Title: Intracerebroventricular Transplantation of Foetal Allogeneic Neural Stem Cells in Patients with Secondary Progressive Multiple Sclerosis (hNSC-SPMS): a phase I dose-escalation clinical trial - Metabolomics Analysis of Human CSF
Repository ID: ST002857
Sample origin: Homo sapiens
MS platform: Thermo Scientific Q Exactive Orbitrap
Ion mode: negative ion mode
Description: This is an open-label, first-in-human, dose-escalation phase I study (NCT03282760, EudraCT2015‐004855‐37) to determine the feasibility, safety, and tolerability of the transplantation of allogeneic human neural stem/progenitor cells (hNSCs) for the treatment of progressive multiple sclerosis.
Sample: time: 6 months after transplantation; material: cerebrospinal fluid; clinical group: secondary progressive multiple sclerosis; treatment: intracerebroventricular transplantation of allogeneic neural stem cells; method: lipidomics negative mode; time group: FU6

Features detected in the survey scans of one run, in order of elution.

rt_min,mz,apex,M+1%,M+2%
4.73,291.008,1.3e4,-,-
4.73,481.983,1.3e4,-,-
4.73,215.005,1.3e4,-,-
4.73,223.120,9.8e3,-,-
4.73,175.962,9.1e3,-,-
4.74,159.975,3.8e4,-,-
4.74,174.933,8.3e3,-,-
4.75,543.120,9.8e3,-,-
4.75,233.155,9.1e3,-,-
4.75,215.129,8.4e3,-,-
4.75,272.151,8.0e3,-,-
4.75,184.134,8.0e3,-,-
4.76,286.203,8.2e3,-,-
4.76,253.120,7.0e3,-,-
4.76,218.140,6.7e3,-,-
4.76,212.093,5.8e3,-,-
4.77,341.208,1.1e4,-,-
4.77,433.121,1.0e4,-,-
4.77,226.120,9.7e3,-,-
4.77,263.140,8.4e3,-,-
4.77,489.024,7.9e3,-,-
4.77,240.124,7.5e3,-,-
4.77,236.104,6.5e3,-,-
4.77,143.082,5.9e3,-,-
4.77,375.025,5.7e3,-,-
4.77,345.016,1.6e4,-,-
4.77,431.033,9.5e3,-,-
4.77,238.145,9.5e3,-,-
4.77,282.995,9.1e3,-,-
4.77,238.120,8.4e3,-,-
4.77,173.081,8.2e3,-,-
4.77,232.062,8.2e3,-,-
4.77,301.006,7.5e3,-,-
4.77,168.077,7.0e3,-,-
4.78,240.161,8.4e3,-,-
4.78,281.187,8.2e3,-,-
4.78,227.029,7.3e3,-,-
4.78,139.050,7.2e3,-,-
4.78,278.151,7.2e3,-,-
4.78,450.980,7.0e3,-,-
4.79,300.044,1.2e4,-,-
4.79,277.156,8.5e3,-,-
4.79,172.142,7.9e3,-,-
4.79,179.056,7.1e3,-,-
4.79,315.193,7.1e3,-,-
4.79,283.192,6.8e3,-,-
4.79,207.088,6.4e3,-,-
4.79,328.985,2.9e4,-,-
4.79,433.067,1.2e4,-,-
4.79,507.085,9.0e3,-,-
4.79,597.101,8.1e3,-,-
4.80,438.823,6.8e3,-,-
4.80,130.086,6.5e3,-,-
4.80,191.118,5.3e3,-,-
4.81,671.100,4.6e4,-,-
4.81,247.018,2.2e4,-,-
4.81,392.074,1.1e4,-,-
4.81,582.105,1.0e4,-,-
4.81,214.108,7.5e3,-,-
4.81,131.070,7.2e3,-,-
4.81,491.091,6.0e3,-,-
4.81,389.292,3.1e4,-,-
4.81,673.099,2.2e4,39,-
4.81,611.133,1.0e4,-,-
4.81,270.252,9.3e3,-,-
4.81,352.982,8.9e3,-,-
4.81,596.122,8.7e3,-,-
4.81,217.098,7.3e3,-,-
4.81,210.066,7.3e3,-,-
4.81,179.118,6.7e3,-,-
4.81,253.120,6.4e3,-,-
4.82,242.061,9.2e3,-,-
4.82,134.046,7.8e3,-,-
4.82,583.103,7.6e3,-,-
4.82,158.126,7.1e3,-,-
4.82,169.123,6.2e3,-,-
4.83,672.100,2.8e4,-,-
4.83,581.105,2.3e4,-,-
4.83,449.044,2.2e4,38,-
4.83,411.024,1.1e4,-,-
4.83,747.138,9.4e3,-,-
4.83,492.991,7.6e3,-,-
4.83,274.157,6.7e3,-,-
4.83,225.150,6.3e3,-,-
4.83,299.259,6.0e3,-,-
4.83,182.861,6.0e3,-,-
4.84,434.949,8.8e3,-,-
4.84,525.133,8.1e3,-,-
4.84,310.178,6.8e3,-,-
4.84,674.129,6.5e3,-,-
4.84,596.101,1.4e4,-,-
4.84,376.907,7.5e3,-,-
4.84,227.129,6.9e3,-,-
4.85,202.144,9.5e3,-,-
4.85,270.979,8.2e3,-,-
4.85,175.133,5.6e3,-,-
4.85,223.376,2.2e4,-,-
4.85,222.683,1.2e4,-,-
4.85,239.446,7.3e3,-,-
4.85,168.113,6.5e3,-,-
4.85,390.295,5.6e3,-,-
4.86,211.170,7.3e3,-,-
4.87,222.678,1.0e4,-,-
4.87,271.167,7.1e3,-,-
4.89,302.917,6.6e3,-,-
4.89,183.138,6.4e3,-,-
4.89,224.148,6.2e3,-,-
4.90,243.160,7.8e3,-,-
4.90,217.098,6.2e3,-,-
4.91,194.883,6.7e3,-,-
4.92,334.897,7.7e3,-,-
4.92,201.113,7.3e3,-,-
4.92,306.183,5.1e3,-,-
4.92,196.901,9.4e3,-,-
4.93,221.025,1.0e4,-,-
4.93,129.091,7.3e3,-,-
4.93,172.142,6.3e3,-,-
4.93,276.136,5.2e3,-,-
4.94,270.860,6.5e3,-,-
4.94,135.894,7.1e3,-,-
4.95,184.117,6.4e3,-,-
4.95,257.176,6.3e3,-,-
4.97,262.120,5.4e3,-,-
4.98,159.102,7.8e3,-,-
